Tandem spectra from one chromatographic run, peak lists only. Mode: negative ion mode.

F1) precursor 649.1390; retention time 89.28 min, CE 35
214.9904/3 304.3307/3 311.1798/5 337.0896/5 377.2974/3
403.2147/3 415.6625/4 432.4893/4 495.5047/3 521.0475/6
557.4894/6 559.2509/6 567.6879/4 583.7399/3 588.6777/13
595.4069/8 602.6091/10 605.2863/100 607.1693/6 629.1769/7
630.6151/24 631.5131/13

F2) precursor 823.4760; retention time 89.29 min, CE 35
268.0118/2 269.0834/100 270.2184/3 283.1586/1 311.0632/4
397.3998/2 413.2417/1 415.2150/1 431.1328/3 443.2608/3
545.3095/16 563.2542/45 564.3938/1 567.4059/3 585.5320/7
673.4183/4 691.4802/51 692.4984/2 787.4657/1 805.5694/3

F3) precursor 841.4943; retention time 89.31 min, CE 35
355.3807/41 543.0353/24 607.2633/38 657.7836/28 661.8661/37
671.3461/28 711.3754/44 718.3925/30 729.4730/37 747.5131/29
756.9129/35 766.9858/36 769.6123/64 773.0738/46 790.6621/31
794.9146/53 797.5167/24 816.0900/31 821.1618/35 823.3192/54
825.1807/100 825.9999/25

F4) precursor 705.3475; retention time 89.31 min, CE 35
269.2087/8 277.3476/100 383.2568/20 384.2471/6 401.2822/7
413.7623/4 427.2121/4 435.1461/4 445.1551/9 467.5715/4
476.2616/6 524.4782/9 532.7000/4 586.9081/5 587.5582/10
588.2922/9 622.4684/4 644.2985/4 646.4019/11 659.9797/15
687.8446/17 688.5154/9

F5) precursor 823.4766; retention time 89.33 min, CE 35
269.0334/100 270.1163/2 311.1716/4 397.2652/2 431.3097/4
443.2765/6 545.2754/14 546.3282/1 563.3104/31 564.3538/1
567.4611/5 585.3801/5 673.5460/5 691.4061/43 692.6370/3
805.5073/3

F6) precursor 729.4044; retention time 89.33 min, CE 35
242.9939/29 265.1908/24 385.3560/34 419.3792/68 479.2486/37
501.3878/61 529.0844/21 562.2613/25 563.1787/45 611.4650/44
642.0811/26 645.4388/64 655.4562/63 656.2199/23 657.2374/25
665.5220/30 672.5553/55 682.5328/100 683.4715/52 696.5683/33
710.5692/75 712.8583/33

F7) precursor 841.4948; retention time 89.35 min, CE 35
411.6512/28 412.4042/19 554.1260/18 564.5693/42 571.4028/20
582.7573/15 625.2236/12 632.9746/35 656.4573/20 658.5977/17
725.7817/8 748.5663/9 757.1353/73 768.2245/52 772.2208/25
773.4565/22 776.9278/62 782.0853/10 791.5388/30 797.2448/100
805.6218/32 822.9453/70

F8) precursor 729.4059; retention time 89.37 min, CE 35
208.0753/21 375.3326/22 428.4791/14 433.3484/57 435.3008/28
451.3481/47 479.3214/20 481.7321/30 497.1296/25 499.4891/18
557.3962/30 633.5732/18 653.0861/20 656.4520/22 661.2344/20
666.6897/35 681.4684/24 683.0779/100 685.6251/30 692.9824/30
703.7040/14 710.8593/51

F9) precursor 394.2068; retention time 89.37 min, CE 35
126.0493/1 278.1454/100 279.1909/2

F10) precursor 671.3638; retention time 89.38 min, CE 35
251.2433/18 277.2264/65 439.2947/15 491.1868/11 497.3635/26
499.2085/25 512.3201/33 513.2050/100 537.0819/17 559.3668/20
563.1050/17 577.4015/23 585.0901/25 595.4987/14 600.3326/12
607.2801/13 624.9736/31 627.1733/73 635.3716/14 644.4477/19
653.5485/13 654.1908/11

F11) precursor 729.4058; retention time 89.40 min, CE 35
251.0974/26 315.2349/35 343.2568/25 359.3086/19 363.2339/29
400.9227/27 421.3577/29 447.2000/54 448.5314/29 459.0323/19
464.5327/24 469.2202/41 502.1899/36 600.4149/17 645.1189/19
646.8406/27 665.6917/100 684.0327/53 685.3683/95 693.9639/18
710.6801/69 711.7402/77

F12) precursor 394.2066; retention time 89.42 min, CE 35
126.0306/1 278.1653/100 279.2700/2

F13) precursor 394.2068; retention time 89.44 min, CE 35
125.9981/2 278.1368/100 279.1288/2

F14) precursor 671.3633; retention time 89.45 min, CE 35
277.2276/100 279.2009/14 299.2241/8 339.2474/28 343.3290/6
431.2595/10 435.3688/11 469.2166/5 513.1990/54 548.9293/9
569.9327/9 586.9937/7 606.8599/36 616.9080/8 620.2343/6
624.9470/32 627.1465/10 641.1574/10 652.7007/50 653.4286/6
654.9887/11 656.8881/5

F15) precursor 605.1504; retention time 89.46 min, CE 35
255.0287/2 269.1498/100 311.1225/3 341.3052/1 347.2638/1
351.2216/2 376.2622/1 383.3480/1 413.3992/1 443.2493/5
455.2964/1 473.1871/27 505.4910/2 515.7132/2 529.2338/1
533.1359/2 545.2828/30 559.3037/5 563.1979/88 586.3292/3
587.3384/7 588.2006/1

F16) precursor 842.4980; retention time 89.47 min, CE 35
318.0956/19 446.3972/68 483.7394/23 490.0590/38 512.4016/31
554.4883/14 564.2056/43 579.3943/18 605.9101/42 634.7690/33
706.0060/37 707.1249/44 708.1252/23 727.5808/17 754.9390/45
757.9631/27 781.9205/42 795.7902/100 797.9774/19 806.3571/31
824.4895/27 825.3738/40

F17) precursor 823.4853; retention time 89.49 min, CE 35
253.2741/2 268.1135/6 269.1679/100 311.2206/6 397.2410/2
443.1158/6 545.1981/13 563.1906/34 585.3511/12 627.2254/4
657.4202/2 673.6317/3 691.3565/26 692.6245/3 693.8208/3
739.1614/2 767.5259/2 779.0479/4 787.6662/2 805.2207/5
806.0131/3 807.1091/2

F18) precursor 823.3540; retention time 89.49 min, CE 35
269.1554/100 310.9535/3 431.3729/2 443.2719/4 513.4960/2
525.2067/2 533.4030/2 545.3842/13 563.2704/35 567.2465/7
585.4029/11 587.6335/3 661.5694/2 673.6702/9 691.5646/46
692.4517/2 695.4916/5 729.2460/3 737.4301/2 787.4265/2
804.6526/3 805.7844/5

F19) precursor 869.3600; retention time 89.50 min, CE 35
269.0565/50 323.1044/35 379.1257/73 430.9951/20 538.7727/29
597.0412/35 598.2514/20 637.7393/38 718.7211/20 767.6160/53
785.0535/26 793.5322/18 803.3273/24 809.1517/29 811.6984/17
822.6064/70 837.5665/100 841.4324/22 850.7291/47 851.7242/92
852.3931/13 865.0629/44

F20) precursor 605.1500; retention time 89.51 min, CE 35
225.1665/2 234.8946/1 269.1715/100 270.1906/1 283.2985/2
311.2487/8 431.3077/3 443.3243/3 459.1791/1 473.1776/29
474.2795/3 479.0403/1 519.3831/1 520.9879/1 545.1584/39
560.6386/1 561.5667/2 563.2886/59 586.6629/7 587.5503/2

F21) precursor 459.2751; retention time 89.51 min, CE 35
145.0359/100 163.0182/10 257.1170/1 270.0953/1 293.1913/2
310.9878/2 313.3555/14 345.1742/8 374.2371/1 390.8580/2
392.9437/3 402.9499/3 413.3402/9 415.4212/11 420.2956/2
421.0612/2 423.3488/1 430.0865/2 431.2599/2 441.2354/20
441.9001/2 443.4796/7

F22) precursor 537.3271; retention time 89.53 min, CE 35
253.2482/3 278.3171/1 286.8590/2 345.7725/2 377.6742/2
399.2125/1 447.6691/3 461.4136/1 463.4232/1 479.5665/2
490.4216/4 491.0842/100 491.7377/1 493.1982/1 506.3071/3
509.2881/3 518.9659/6 519.8089/7 521.6230/4 522.4384/2
523.1808/1

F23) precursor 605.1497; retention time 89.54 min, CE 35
269.1101/96 311.0255/3 394.9868/1 413.4135/2 431.3205/3
443.2134/9 449.3647/2 455.1192/5 473.3659/44 509.2731/2
528.5163/1 543.4808/2 545.3219/47 548.0231/5 559.2407/4
560.4463/2 561.3641/1 563.2720/100 573.4095/1 587.2270/5
598.6893/2

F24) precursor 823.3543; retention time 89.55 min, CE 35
269.0690/100 317.0219/4 340.3494/5 415.3010/4 443.3588/4
492.4283/4 508.1499/4 545.1155/27 547.2527/4 563.2935/32
585.4941/7 645.4078/5 672.0671/9 673.2130/18 691.4465/58
727.0237/4 739.4996/4 776.6540/7 779.6619/10 786.6752/4
804.1434/4 805.0397/13

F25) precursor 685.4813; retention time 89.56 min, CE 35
249.1684/12 255.2320/46 279.3332/100 393.2129/3 424.2203/3
449.4130/4 485.2443/3 540.2081/5 581.4451/3 588.8014/5
596.6275/5 613.3680/9 621.1976/6 623.0015/6 625.4727/6
627.5600/3 632.2618/3 639.1651/15 640.0468/3 641.3475/13
653.5505/7 667.4387/17

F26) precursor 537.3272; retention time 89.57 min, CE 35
202.9183/1 244.7694/2 253.1436/3 255.3224/38 267.1483/4
283.1774/2 315.3514/1 315.9653/3 393.2965/4 409.3357/2
421.4948/5 456.3782/2 457.1955/1 475.4819/2 491.2104/100
499.4350/2 501.0808/2 501.7609/1 517.5061/3 519.3779/9
520.5323/3 521.5419/5

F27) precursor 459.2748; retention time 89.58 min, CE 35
144.9635/100 163.0712/4 205.1035/4 313.3238/15 332.2463/2
354.9409/3 368.8607/1 374.9396/2 387.3366/1 394.2316/2
397.0019/3 407.4253/1 413.2755/10 415.1746/4 421.4856/1
423.4901/1 425.2234/1 439.2204/2 441.4193/14 443.5317/2
452.7320/2 453.3765/3

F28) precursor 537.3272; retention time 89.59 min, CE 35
185.0923/3 225.0122/3 253.1273/3 255.2133/14 256.2458/14
282.0578/4 296.9246/2 335.1279/6 343.1407/3 432.6573/2
464.9247/2 492.2302/100 493.1974/10 494.1628/4 500.1732/6
502.0745/21 509.6875/5 515.2158/4 516.5849/2 519.9888/15
521.1331/3 522.2711/2

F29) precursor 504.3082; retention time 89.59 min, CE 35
196.0938/2 214.1010/1 307.3041/100 400.6846/1 458.1872/2
459.4563/2 460.3065/1

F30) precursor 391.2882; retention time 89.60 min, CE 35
255.1087/3 276.1806/62 311.3202/1 327.3796/11 337.2086/4
345.2073/100 347.2365/4 369.2738/3 373.2534/42 387.1806/1

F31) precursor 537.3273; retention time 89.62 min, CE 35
186.9771/1 235.1092/3 253.1327/7 315.3152/3 381.0673/1
491.2485/100 519.2589/2 521.3461/1

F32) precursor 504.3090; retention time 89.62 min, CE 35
195.9796/1 307.3015/100 459.4951/2 460.3698/1

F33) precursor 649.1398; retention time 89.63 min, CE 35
269.3069/2 304.8274/4 325.3922/3 397.1246/2 458.6812/3
485.6553/3 555.4476/4 561.1353/3 565.3892/4 577.5638/6
587.2914/2 593.5226/2 602.4925/3 603.3660/9 605.2829/100
612.6630/6 616.1572/8 617.7476/3 621.6603/3 630.3179/6
631.4378/16 633.9824/3

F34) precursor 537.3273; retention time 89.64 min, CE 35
236.2455/4 253.2192/2 254.1820/3 255.2552/9 258.9680/4
326.1699/1 384.4683/2 391.8669/3 449.2329/3 451.9388/2
453.9238/2 466.5304/1 484.1666/2 492.2232/100 493.8812/2
496.0338/1 503.1944/2 504.3556/1 510.0289/2 520.1380/5
521.2838/7 524.4021/2

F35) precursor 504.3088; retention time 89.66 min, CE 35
196.2281/2 307.3152/100 458.3683/1

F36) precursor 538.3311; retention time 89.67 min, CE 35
236.1411/2 241.0057/2 253.1763/5 254.2383/3 383.1475/2
465.0292/2 467.2432/3 470.4854/6 475.4935/4 482.0051/2
484.2704/2 491.7689/25 492.3746/100 493.8100/7 495.1790/3
497.6921/4 501.6031/5 502.2353/5 520.0521/11 521.6617/4
524.8064/2 529.0774/3

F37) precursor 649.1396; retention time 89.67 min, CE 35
300.9791/3 311.2231/4 316.0458/2 385.0211/2 405.4153/3
429.5284/4 471.0167/2 517.0361/3 524.4542/2 563.0959/2
581.3059/3 585.4247/4 588.8267/5 594.0552/5 602.5029/9
603.4801/6 605.1728/100 616.8688/4 631.0037/9 632.0447/11
641.3980/3 642.4092/3

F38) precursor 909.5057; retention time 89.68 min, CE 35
349.1846/6 485.1956/8 497.3486/46 515.3834/5 538.4614/16
574.6895/7 579.5905/10 693.2012/17 722.5394/100 747.6635/7
803.8604/8 813.3626/22 825.2520/36 829.1381/5 844.9863/50
848.2182/4 852.7971/40 863.2136/20 865.2883/22 889.0557/44
891.3453/22

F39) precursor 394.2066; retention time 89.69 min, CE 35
125.9273/2 278.1608/100 279.1481/48

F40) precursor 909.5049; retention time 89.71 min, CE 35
268.7836/13 416.3983/19 554.3389/25 579.7861/42 610.2477/11
615.6302/17 727.0771/62 735.4913/29 755.7320/22 760.5693/24
810.7495/12 817.5289/22 824.4257/12 845.2358/40 849.0052/39
860.9307/27 862.8259/100 863.6631/14 873.7592/38 878.1155/17
890.6703/66 891.5854/60

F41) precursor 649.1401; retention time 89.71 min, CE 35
280.1967/3 291.0373/2 295.3073/2 313.2767/3 349.0179/3
382.8716/3 411.2067/5 421.1139/3 447.0620/4 493.9491/8
563.1265/3 588.5331/3 593.2601/2 595.4188/3 602.4706/5
605.2980/100 613.6469/3 616.8597/3 617.9008/2 627.4427/4
630.5791/10 631.5500/2

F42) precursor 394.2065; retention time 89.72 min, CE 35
125.8850/1 149.8505/2 278.1414/100 279.1545/100 297.1005/1
331.0838/2 351.3648/1 377.0150/2

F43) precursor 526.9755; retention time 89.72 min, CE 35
243.1610/6 244.0901/8 258.0673/6 323.9726/10 325.3141/6
329.2423/8 384.4374/16 437.4515/14 443.1917/77 452.6755/8
463.1685/58 480.3607/30 481.4758/15 482.3719/11 483.5530/15
489.5471/11 493.8347/8 497.7823/8 508.8854/100 509.7073/27
517.8484/19 525.0102/8

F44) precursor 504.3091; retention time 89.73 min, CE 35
196.0416/1 214.2228/1 249.1528/2 255.1690/4 307.3243/100
308.3525/48 459.3283/3 461.1539/3

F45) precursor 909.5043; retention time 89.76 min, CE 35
334.3036/11 336.9710/16 399.2239/12 558.2895/14 567.1332/51
639.4900/30 656.8035/35 663.4800/10 727.7137/28 763.3607/32
777.4261/19 801.2592/20 810.7024/51 825.0142/39 841.4681/70
845.2545/38 869.1254/38 880.0653/52 881.1382/27 890.6388/49
891.5051/100 892.7222/21

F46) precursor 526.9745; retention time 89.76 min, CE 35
195.1880/2 273.3433/3 293.0914/6 295.2057/1 315.1887/2
323.9669/6 443.1619/100 455.5059/2 463.0358/67 464.3507/9
465.5025/4 480.4556/15 483.2176/12 484.0858/2 491.5815/4
508.5290/8 509.2834/58 510.3008/7 511.3027/2 521.4899/4

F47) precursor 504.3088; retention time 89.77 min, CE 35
196.0739/1 214.1468/1 307.3321/100 461.3261/1

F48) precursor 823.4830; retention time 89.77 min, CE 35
269.1595/100 283.1107/4 363.1880/7 390.3118/4 443.3777/6
447.3964/5 563.1755/20 564.4409/8 691.4288/7 739.2596/7
777.1384/10 777.9942/11 779.0468/4 779.8355/4 785.6669/8
787.4235/6 791.5257/6 804.5630/14 805.5458/8 806.3408/5
809.6314/5 817.2105/13

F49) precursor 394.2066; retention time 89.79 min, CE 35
125.9405/1 278.1585/100 279.2487/1

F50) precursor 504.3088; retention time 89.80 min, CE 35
196.0423/2 307.3243/100 308.3652/32

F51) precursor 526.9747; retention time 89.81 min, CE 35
269.2574/4 293.0833/4 320.8707/4 324.2910/8 349.3935/2
355.2655/3 388.3961/4 393.1150/8 401.2326/3 425.7626/4
443.1111/100 463.1464/85 467.5444/4 468.1641/2 474.7408/7
480.1868/11 481.2158/8 482.9813/8 490.1481/4 491.4824/5
508.1645/27 509.4302/66

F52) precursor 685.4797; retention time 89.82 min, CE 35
279.2609/100 324.9995/3 343.2130/3 391.4058/4 405.4067/7
423.4927/3 448.0732/3 486.4260/3 540.1572/5 559.5037/4
601.5389/4 621.2986/3 625.6772/7 639.3381/15 641.0677/5
644.8666/3 647.6558/5 648.8721/4 667.2154/16 668.0522/4
668.7569/7 670.1998/3

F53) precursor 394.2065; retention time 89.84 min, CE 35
126.0022/1 278.1443/100 296.2426/1

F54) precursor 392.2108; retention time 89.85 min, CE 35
276.2034/100 277.2042/2 346.2255/3 374.3673/2

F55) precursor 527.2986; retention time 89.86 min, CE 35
297.3190/7 299.2966/1 321.2963/5 342.9141/3 364.8963/3
403.3314/4 427.3223/9 443.0554/55 447.7244/4 456.9512/3
463.0701/58 483.2241/25 491.4349/5 499.2869/2 508.3603/6
509.3239/100 510.3753/46

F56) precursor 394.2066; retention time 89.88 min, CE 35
125.9789/1 278.1268/100 279.1304/1 296.1655/1

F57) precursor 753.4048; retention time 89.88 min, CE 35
221.0896/5 241.2895/3 457.2173/8 467.1694/2 475.4109/5
587.4003/2 618.7032/1 666.9119/2 669.2701/4 677.6354/2
689.5372/11 707.4317/100 709.2538/6 735.5256/7

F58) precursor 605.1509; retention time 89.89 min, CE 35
265.2180/1 267.9987/3 269.1727/100 296.2517/1 311.1440/3
321.1263/1 359.4244/1 443.1256/5 455.4619/2 473.2909/31
504.2571/4 530.6137/1 545.2466/23 558.4472/3 559.5222/4
560.3813/3 561.3246/2 563.3262/48 568.3981/4 571.7835/3
586.4213/3 587.4636/3

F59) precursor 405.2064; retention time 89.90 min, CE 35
145.0583/16 163.0298/18 174.9764/8 275.3002/7 289.1939/21
290.1328/17 299.3254/67 304.2437/19 305.3196/16 307.3298/17
311.1907/21 333.1827/27 341.2916/11 347.3087/10 348.3559/21
349.3918/60 359.2834/30 361.3086/73 363.3050/13 376.3651/9
377.2430/47 387.2465/100

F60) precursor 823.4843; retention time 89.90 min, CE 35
269.0198/100 278.9487/23 305.2773/6 311.3275/7 401.3350/7
468.4837/9 482.3085/12 538.4195/10 539.3078/12 545.3207/22
563.3144/57 673.6572/6 691.3610/82 739.4009/13 765.4583/8
777.3195/21 779.4249/23 786.6772/9 788.2194/9 796.1516/10
800.1676/17 805.3333/28

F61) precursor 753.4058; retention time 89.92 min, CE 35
221.1532/12 249.1891/8 253.0328/2 425.4241/2 427.3267/1
439.0527/4 456.7245/1 457.3322/15 475.3616/8 485.1410/3
487.2353/2 555.7144/1 615.0320/1 619.3885/1 639.3093/2
689.4852/17 695.5093/1 706.8220/13 707.5468/100 708.9971/2
717.0359/3 734.9976/1

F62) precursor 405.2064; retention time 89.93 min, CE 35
145.0322/20 163.0436/14 237.1011/10 289.3083/34 290.1216/12
299.2788/58 303.1870/15 304.1793/14 305.2896/28 307.2673/22
311.2721/10 327.1254/13 333.2793/29 347.2831/11 348.2731/21
349.2347/72 359.3557/11 361.2952/100 363.3199/21 376.4377/16
377.3579/41 387.2688/71

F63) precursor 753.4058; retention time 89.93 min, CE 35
221.1824/3 249.2377/4 253.1684/3 289.2179/2 351.2958/1
388.2578/4 404.2524/1 457.2139/6 458.2892/4 475.3264/3
480.3494/2 586.3317/2 608.3660/4 671.1746/2 690.3456/11
707.8538/19 708.5645/100 711.0112/2 735.9416/8 749.6181/2

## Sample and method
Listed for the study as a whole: Petroselinum crispum, blank sample
Acquired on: LTQ-FT (Thermo Fisher Scientific)
Run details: tissue: shoot; organism: Petroselinum crispum; cultivar: Paramount; treatment: cultivation shelf grown, 34S labeled
Title: LC-MS analysis of parsley
